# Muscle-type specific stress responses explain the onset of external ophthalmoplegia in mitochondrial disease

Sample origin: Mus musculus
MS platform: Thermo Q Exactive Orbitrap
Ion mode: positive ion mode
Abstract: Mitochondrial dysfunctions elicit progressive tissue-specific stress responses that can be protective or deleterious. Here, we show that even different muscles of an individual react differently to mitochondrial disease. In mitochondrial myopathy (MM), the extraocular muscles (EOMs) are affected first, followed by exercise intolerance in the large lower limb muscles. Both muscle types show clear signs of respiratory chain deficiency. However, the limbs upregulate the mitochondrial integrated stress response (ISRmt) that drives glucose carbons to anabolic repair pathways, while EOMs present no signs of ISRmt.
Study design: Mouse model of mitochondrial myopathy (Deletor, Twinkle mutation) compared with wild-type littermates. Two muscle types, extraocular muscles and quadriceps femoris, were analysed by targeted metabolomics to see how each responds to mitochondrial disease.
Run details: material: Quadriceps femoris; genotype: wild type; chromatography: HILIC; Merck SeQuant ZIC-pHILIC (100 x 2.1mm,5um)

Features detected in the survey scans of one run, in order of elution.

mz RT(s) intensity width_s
622.364 129 4.2e5 10
257.138 129 3.9e5 20
288.196 129 3.6e5 10
269.137 129 3.6e5 20
321.168 129 3.3e5 23
125.096 129 3.1e5 8
268.154 129 3.1e5 16
294.170 129 3.1e5 17
339.142 129 2.9e5 19
300.181 129 2.8e5 12
240.159 129 2.7e5 15
285.132 129 2.5e5 16
476.307 131 2.1e6 13
223.133 131 1.6e6 12
299.123 131 1.5e6 13
252.159 131 1.5e6 16
229.144 131 1.5e6 13
238.120 131 1.4e6 12
211.133 131 1.2e6 15
214.180 131 1.2e6 17
175.112 131 1.1e6 17
173.081 131 1.0e6 10
149.060 131 8.5e5 16
153.091 131 8.0e5 14
301.165 131 7.0e5 16
314.218 131 6.2e5 12
352.197 131 6.1e5 9
191.107 131 6.0e5 19
244.155 131 5.4e5 19
250.144 131 5.3e5 20
578.338 131 5.2e5 10
383.105 131 4.8e5 10
226.144 131 3.8e5 21
309.131 131 3.7e5 9
289.141 131 3.6e5 10
192.138 131 3.5e5 17
357.152 131 3.3e5 9
248.164 131 3.0e5 13
245.175 131 2.8e5 10
195.102 132 7.2e5 15
149.096 132 4.9e5 20
358.244 132 2.8e5 10
266.173 133 2.3e6 9
222.149 133 1.4e6 13
209.118 133 9.5e5 15
234.149 133 8.0e5 16
180.160 133 6.5e5 9
276.144 133 4.6e5 21
318.155 133 4.4e5 7
107.070 133 3.4e5 6
295.115 133 3.0e5 8
171.149 134 2.7e6 13
198.185 134 2.2e6 15
188.128 134 2.2e6 12
342.239 134 1.6e6 10
234.134 134 1.4e6 15
232.133 134 1.4e6 16
199.097 134 1.3e6 28
169.122 134 1.2e6 16
270.191 134 1.2e6 13
193.139 134 1.2e6 20
270.218 134 1.1e6 13
200.165 134 1.1e6 15
336.202 134 1.1e6 13
278.186 134 1.1e6 20
187.133 134 1.0e6 10
172.170 134 9.6e5 14
237.170 134 9.3e5 8
242.175 134 9.2e5 14
139.075 134 9.2e5 15
188.165 134 9.1e5 14
253.164 134 8.5e5 15
216.123 134 8.5e5 17
163.106 134 8.3e5 12
214.123 134 8.3e5 14
341.157 134 8.1e5 14
245.186 134 8.0e5 9
534.311 134 7.3e5 10
193.122 134 7.2e5 13
181.086 134 7.1e5 13
236.074 134 6.5e5 14
248.186 134 6.5e5 9
484.231 134 6.4e5 9
227.212 134 6.2e5 14
298.186 134 6.2e5 9
191.128 134 6.1e5 10
165.128 134 5.6e5 13
189.112 134 5.1e5 9
223.144 134 5.0e5 14
220.146 134 5.0e5 7
177.091 134 4.9e5 9
220.133 134 4.7e5 19
217.163 134 4.6e5 12
136.084 134 4.5e5 19
224.165 134 4.5e5 15
204.160 134 4.2e5 15
123.117 134 4.2e5 10
203.107 134 4.1e5 16
208.170 134 4.0e5 10
317.244 134 3.9e5 12
